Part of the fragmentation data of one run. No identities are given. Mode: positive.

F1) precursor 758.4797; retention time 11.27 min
89.0572	4
171.0620	3
215.0868	2
259.1197	5
271.1495	3
287.1389	3
303.1440	3
306.1401	2
331.1716	3
391.1867	3
398.3107	2
479.2509	4
507.2744	5
685.3743	4
754.5031	5
754.5543	4
755.4939	4
758.4753	100

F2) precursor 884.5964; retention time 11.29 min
89.0566	8
91.0492	5
131.0674	5
133.0836	13
134.0867	5
165.0876	5
177.1053	5
233.1686	6
233.1948	8
265.1652	6
277.2166	12
384.7571	6
507.2832	5
681.2938	5
713.4395	20
718.3661	6
867.5811	6
884.5970	100

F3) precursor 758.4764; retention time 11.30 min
227.1292	4
243.1193	8
271.1534	5
281.1740	3
287.1387	6
287.1678	3
375.1944	3
420.2378	3
479.2550	3
507.2758	6
546.7327	2
685.3721	6
685.4276	3
686.3848	3
716.9741	2
754.5346	10
755.5143	6
758.4728	100

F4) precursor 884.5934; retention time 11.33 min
87.0402	10
89.0570	23
133.0829	29
160.0266	6
163.0634	6
177.1088	12
211.1311	7
233.1889	20
234.1918	8
259.2175	6
277.2135	17
278.2542	6
455.2654	6
598.3290	6
713.4503	6
718.0885	6
867.5618	6
884.5946	100

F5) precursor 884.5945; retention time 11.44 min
89.0494	9
115.0500	10
131.0690	10
133.0760	13
147.0796	9
165.0942	13
191.1024	12
224.0214	9
233.1880	20
234.1964	8
277.2155	27
311.3076	8
315.1839	9
567.2786	10
639.3618	9
713.4384	22
867.5765	12
884.5956	100

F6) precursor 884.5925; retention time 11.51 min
89.0511	6
117.0844	5
119.0755	6
132.0599	6
133.0862	25
177.1069	7
207.9917	7
233.1927	15
265.1652	6
277.2147	24
323.1597	6
331.1740	6
419.2345	6
713.4505	10
802.4880	11
843.9971	6
867.5787	6
884.5977	100

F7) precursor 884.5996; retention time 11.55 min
89.0553	15
121.0522	7
121.0688	6
184.8849	11
186.9145	6
211.1341	10
221.1413	9
227.1266	6
233.1876	11
277.2144	14
651.8104	7
696.7075	7
713.4509	19
714.4401	11
777.3559	6
797.6694	7
868.5801	12
884.5870	100

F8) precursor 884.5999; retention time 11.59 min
88.0438	34
89.0555	77
90.0592	31
131.0675	36
133.0805	89
147.0757	43
149.0930	54
165.0890	37
175.0926	34
233.1899	100
277.2160	95
279.1701	36
280.2250	31
377.0229	32
555.7487	32
581.7433	32
713.4346	62
867.5679	35

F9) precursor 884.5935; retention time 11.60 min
89.0315	8
89.0556	32
133.0807	15
134.0872	8
135.0923	9
164.1114	7
175.0959	12
177.1114	14
233.1906	9
247.2042	12
277.2122	30
287.1487	8
361.2657	8
626.4075	14
713.4393	21
867.5589	23
882.6165	9
884.5983	100

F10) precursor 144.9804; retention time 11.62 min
121.9629	100
123.9631	17

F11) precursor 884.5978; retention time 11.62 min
89.0571	13
133.0845	25
147.0798	5
177.1100	8
178.1104	5
226.0484	5
233.1881	16
257.1261	5
277.2374	8
279.1752	6
319.2489	6
347.1711	8
463.2528	6
557.8009	5
560.2599	5
713.4401	17
867.5821	20
884.5985	100

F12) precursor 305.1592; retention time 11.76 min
118.9673	11
138.8996	12
200.8668	9
303.1359	7
305.1576	100

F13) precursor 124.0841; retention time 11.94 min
123.0620	7
123.0893	10
123.9544	5
124.0842	100

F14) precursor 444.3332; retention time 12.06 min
89.0554	29
121.0610	30
122.0695	4
133.0821	14
147.0770	9
165.0895	27
177.1089	7
188.1062	6
209.1139	8
233.1892	17
277.2138	22
315.1821	55
316.1868	4
384.7407	4
427.3073	100
428.3074	22
429.3192	5
444.3352	53

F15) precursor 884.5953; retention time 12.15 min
87.0404	13
89.0550	16
121.0607	7
133.0830	16
177.1019	10
177.1215	10
232.0795	6
233.1935	10
277.2188	15
303.1365	8
552.3003	7
567.3002	8
639.3574	7
713.4472	20
714.4488	18
721.1095	8
868.5750	8
884.5946	100

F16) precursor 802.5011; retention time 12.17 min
87.0348	2
233.1750	3
234.1911	4
271.1487	3
277.0839	4
287.1498	4
315.1840	3
331.1778	4
359.2037	3
391.4312	3
479.2492	5
669.4396	3
729.4111	3
798.5110	6
798.5562	6
799.5562	8
800.5679	3
802.4985	100

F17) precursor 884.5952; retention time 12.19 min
87.0408	10
89.0640	10
119.0798	6
121.0614	5
133.0820	23
177.1093	8
233.1901	8
275.2336	5
277.2137	14
435.2249	6
585.6862	6
592.9067	6
713.4144	6
714.4459	7
715.4500	11
867.5513	7
882.0864	5
884.5943	100

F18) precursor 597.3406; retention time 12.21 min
152.0123	4
162.8978	4
165.0418	3
184.8897	3
185.8887	6
190.9082	3
246.0723	4
347.7915	3
381.9857	4
414.7919	6
464.8758	3
559.3804	5
578.3460	7
594.3905	5
594.5101	3
595.3456	51
597.3484	100

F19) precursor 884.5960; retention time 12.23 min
89.0544	17
103.0398	5
119.0882	6
121.0705	6
133.0868	5
147.0834	10
165.0922	9
177.1068	8
233.1883	10
277.2152	18
287.1392	6
353.2002	7
365.2720	6
713.4459	32
714.4481	9
867.5592	12
882.6317	6
884.5995	100

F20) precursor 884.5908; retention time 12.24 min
89.0557	13
91.0500	7
121.0635	21
133.0846	23
135.0770	7
147.0827	6
148.0823	12
175.0936	11
233.1908	32
277.2198	33
331.1857	7
346.7855	7
446.7216	10
713.4457	18
713.4940	7
837.4451	6
867.5809	9
884.5969	100

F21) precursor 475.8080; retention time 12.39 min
89.0566	47
120.0833	36
121.0602	72
133.0849	72
139.0180	36
188.1080	38
233.1917	33
243.1545	47
276.1797	33
293.2053	37
304.1935	33
307.1108	35
408.7565	37
409.1962	35
411.2273	91
459.2772	100
465.3162	93
475.8032	57

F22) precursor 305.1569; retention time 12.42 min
235.1432	6
303.0996	5
305.1595	100

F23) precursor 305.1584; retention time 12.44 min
91.0545	6
183.0907	7
303.1362	11
305.1573	100

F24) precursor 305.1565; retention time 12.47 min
91.0518	10
184.8894	5
246.1388	6
303.1370	13
305.1576	100

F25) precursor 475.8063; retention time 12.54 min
87.0372	22
89.0577	42
121.0620	27
134.0876	28
144.0768	23
147.0874	23
177.1050	23
233.1878	26
282.1838	61
283.1751	32
371.2475	25
411.2240	43
420.2338	32
459.2800	40
464.8200	28
467.2980	100
467.7924	28
475.8073	54

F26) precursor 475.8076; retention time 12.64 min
89.0552	100
133.0838	45
177.1129	50
232.1350	33
254.1421	29
260.2026	27
277.2186	67
281.1585	34
312.8352	35
393.2061	40
409.2580	57
410.2572	30
459.2972	40
465.3384	37
467.3001	58
467.7707	32
473.3278	32
475.8027	59

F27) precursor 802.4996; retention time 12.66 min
147.0784	2
155.0681	4
227.1192	2
278.2148	2
284.8315	2
315.2017	2
347.1694	2
375.1972	2
463.2509	6
479.2440	6
494.1364	2
551.3080	3
552.3120	2
567.2969	5
729.4055	5
798.5648	5
799.5355	4
802.5015	100

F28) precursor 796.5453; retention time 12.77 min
89.0558	5
121.0638	6
133.0855	7
149.0937	2
177.1104	3
233.1952	5
234.1938	1
243.1273	2
277.2172	9
278.2239	2
375.2078	1
625.3986	8
626.4161	1
670.4222	1
779.5171	12
780.5103	3
794.5457	1
796.5485	100

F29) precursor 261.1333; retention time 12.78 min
90.9797	12
194.0067	7
261.1333	100

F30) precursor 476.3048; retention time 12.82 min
89.0538	61
113.1285	29
121.0610	35
133.0818	29
177.1089	33
326.2038	29
392.2429	30
411.2340	100
411.7293	72
451.2305	33
457.3188	34
459.2698	58
464.8309	31
466.2589	28
467.2893	40
467.7942	41
470.5583	24
476.3111	91

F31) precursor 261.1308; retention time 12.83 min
90.9746	12
218.9261	4
261.1302	100

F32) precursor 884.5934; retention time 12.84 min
87.0386	7
89.0557	18
121.0636	7
133.0850	18
134.0866	5
147.0752	7
215.1500	6
233.1860	25
277.2267	14
391.2016	7
713.4423	42
714.4584	13
721.2805	5
757.4561	5
802.5521	5
817.4478	5
880.6124	5
884.5960	100

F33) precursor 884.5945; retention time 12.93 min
89.0574	30
133.0831	14
147.0786	8
165.0877	9
233.1869	20
243.1178	7
259.2078	7
277.0753	7
277.2133	27
305.1199	8
543.2712	6
713.4495	65
714.4519	30
715.4445	18
757.4808	8
867.5647	14
868.5642	6
884.5951	100

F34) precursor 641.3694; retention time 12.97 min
80.9390	3
232.0878	4
239.1480	2
290.0553	4
361.1982	2
424.7350	4
472.8955	2
473.2360	2
479.0364	2
493.0065	2
563.8433	3
597.1760	2
621.9329	2
624.5084	2
638.2875	2
639.1292	3
639.3519	10
641.3709	100

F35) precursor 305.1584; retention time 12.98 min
212.2600	7
262.9602	8
292.0652	7
303.1324	12
305.1576	100

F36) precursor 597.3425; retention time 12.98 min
90.9758	4
233.0032	3
284.2618	2
310.3071	9
311.3074	11
312.3232	3
327.2508	2
340.3461	2
342.8463	2
391.8151	4
487.7196	2
537.3580	2
537.4391	4
544.3309	2
566.1867	3
594.5871	4
595.3423	19
597.3459	100

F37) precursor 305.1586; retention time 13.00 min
92.9457	3
208.1675	3
303.1497	15
305.1606	100

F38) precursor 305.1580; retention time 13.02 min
113.0541	9
138.9035	5
286.8103	5
303.1389	32
305.1608	100

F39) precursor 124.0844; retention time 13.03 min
123.0777	11
123.9598	43
124.0839	100

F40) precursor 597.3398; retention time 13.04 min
96.9208	2
121.0654	3
206.1168	2
217.1162	3
305.3272	3
309.3182	3
309.3466	4
310.3095	15
311.3062	5
327.3238	3
368.8851	3
393.0194	4
523.0430	2
537.3445	3
594.6069	8
595.3494	23
595.3950	3
597.3451	100

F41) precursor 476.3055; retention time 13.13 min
89.0569	38
107.0681	31
188.0995	35
233.1939	33
252.1596	38
408.7539	34
410.2474	32
411.2222	49
411.7281	40
415.2575	33
459.2677	51
460.2779	33
465.3146	35
467.2893	42
467.3312	34
467.8017	49
474.2808	59
476.3100	100

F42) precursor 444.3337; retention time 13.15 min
89.0567	12
121.0608	24
123.0632	3
133.0830	14
147.0764	6
165.0898	11
177.1132	6
233.1888	13
271.1512	3
277.2184	14
315.1817	51
316.1833	8
427.3059	100
428.3121	25
429.3109	5
444.3355	54

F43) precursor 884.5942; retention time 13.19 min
89.0562	7
134.0851	6
147.0809	7
177.1117	6
232.0905	6
233.1922	15
277.2163	23
278.2199	8
337.0158	7
523.3158	6
589.3599	6
641.3620	7
713.4457	56
714.4526	40
715.4599	11
757.4663	10
837.3181	6
884.5975	100

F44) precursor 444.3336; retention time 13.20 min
89.0564	12
121.0624	22
133.0840	25
147.0756	4
165.0897	13
177.1143	6
209.1205	9
221.1384	5
227.1257	4
233.1898	12
277.2177	7
278.2154	4
315.1823	51
316.1846	6
405.2519	3
427.3078	100
428.3137	13
444.3355	68

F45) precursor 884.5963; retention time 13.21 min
89.0558	24
131.0684	9
133.0841	19
143.1063	6
147.0787	11
165.0867	9
177.1040	6
177.1280	8
233.1898	12
234.1925	6
277.2117	14
281.1104	6
632.9139	7
713.4443	82
714.4487	19
715.4526	14
867.5601	11
884.5992	100

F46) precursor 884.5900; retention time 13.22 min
87.0407	9
89.0563	9
133.0830	21
163.1114	6
167.1281	5
233.1897	22
234.1962	7
239.1350	6
277.2256	11
507.2719	5
522.3078	7
526.8498	7
713.4453	70
714.4382	38
867.5167	7
867.5693	9
868.5852	9
884.5956	100

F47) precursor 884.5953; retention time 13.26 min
89.0552	10
103.0391	8
121.0601	10
123.0779	9
133.0857	20
147.0770	16
165.0955	8
177.1160	20
233.1851	27
277.2167	46
713.4415	100
713.4965	9
714.4453	33
715.4576	11
716.4562	8
757.4720	13
868.5994	12
884.5963	92

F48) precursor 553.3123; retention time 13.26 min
90.9664	6
129.0869	6
158.9611	6
188.9025	5
207.0409	7
261.0599	5
290.0914	6
375.2471	7
397.1033	5
493.3164	9
505.2973	6
515.5163	5
537.3730	6
549.1495	6
550.6354	11
551.3215	45
551.3642	21
553.3205	100

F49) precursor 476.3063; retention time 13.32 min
89.0544	51
113.1294	31
133.0806	100
147.0767	66
177.1087	49
188.0575	29
219.1328	29
276.1545	27
282.1788	38
298.1603	25
345.1912	26
376.1965	27
411.7530	28
451.2531	34
459.2799	85
467.2841	69
468.3072	44
473.3389	34

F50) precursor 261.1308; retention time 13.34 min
191.8946	7
216.9669	5
238.8755	4
259.1154	9
261.1311	100

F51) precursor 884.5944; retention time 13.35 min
89.0548	24
117.0945	7
133.0875	12
147.0815	5
175.0880	6
233.1880	14
277.2179	22
311.1213	5
581.3646	5
713.4432	72
714.4359	13
715.4564	11
723.4600	5
867.5606	7
868.5675	6
881.3965	5
882.6015	5
884.5955	100

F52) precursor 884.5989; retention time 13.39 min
89.0561	13
121.0620	7
133.0815	8
159.1034	4
178.1125	6
227.1214	6
233.1880	17
277.2180	9
278.2211	6
381.0153	4
580.3624	4
581.3757	6
713.4464	59
714.4741	24
715.4232	4
758.4700	6
867.5763	6
884.5985	100

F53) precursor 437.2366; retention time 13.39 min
102.0887	7
158.9642	7
192.0219	7
202.8983	9
214.8334	5
320.8677	6
377.1533	7
379.1216	5
389.1860	5
392.9190	6
406.2157	8
434.7241	5
434.7588	22
435.1956	7
435.2590	15
437.2378	100

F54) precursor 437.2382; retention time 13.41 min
107.9650	6
205.1564	3
252.8535	3
270.8977	5
295.0935	3
297.2863	5
372.9746	4
408.1338	4
424.4585	5
434.2513	11
434.7607	10
435.1736	5
435.2210	10
435.2853	4
437.2369	100

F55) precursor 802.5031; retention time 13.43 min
139.0706	5
147.0768	3
177.1100	3
199.0959	3
243.1200	3
273.1335	3
287.1459	7
391.1950	4
419.2253	3
463.2487	3
479.2510	3
551.2845	3
669.4332	5
729.3900	4
798.5475	15
799.4697	3
799.5478	6
802.5021	100

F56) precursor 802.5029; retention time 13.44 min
133.0832	3
172.0684	2
233.1888	4
235.2125	3
243.1161	2
259.1170	3
287.1519	3
375.2012	3
419.2304	3
463.2524	4
479.2547	3
669.4272	5
670.4292	3
713.4684	3
729.4066	5
798.5305	8
799.5205	3
802.5027	100

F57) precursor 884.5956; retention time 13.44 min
87.0399	9
89.0568	7
121.0638	7
133.0840	20
177.1067	11
184.8862	8
209.1116	8
233.1937	17
243.1164	7
277.2151	30
283.2601	7
595.3699	7
683.3094	6
713.4461	85
714.4500	41
715.4579	11
757.5033	10
884.5950	100

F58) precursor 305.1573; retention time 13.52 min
303.1003	4
303.1418	9
305.1579	100

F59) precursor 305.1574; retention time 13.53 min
80.9425	3
166.9246	5
211.1155	5
258.9711	3
267.1599	3
280.0440	3
303.1361	15
305.1582	100

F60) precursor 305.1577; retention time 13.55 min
163.9735	4
182.9598	4
258.0001	2
303.1049	3
303.1398	13
305.1610	100

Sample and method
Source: Citrus sinensis
Mass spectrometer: maXis 4G
Study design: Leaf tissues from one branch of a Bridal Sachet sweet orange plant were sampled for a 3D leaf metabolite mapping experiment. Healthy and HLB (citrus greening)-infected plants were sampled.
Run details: material: leaf; extract: ethanol (100%)
Dataset: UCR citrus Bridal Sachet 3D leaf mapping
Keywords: citrus, orange, HLB, greening, leaf
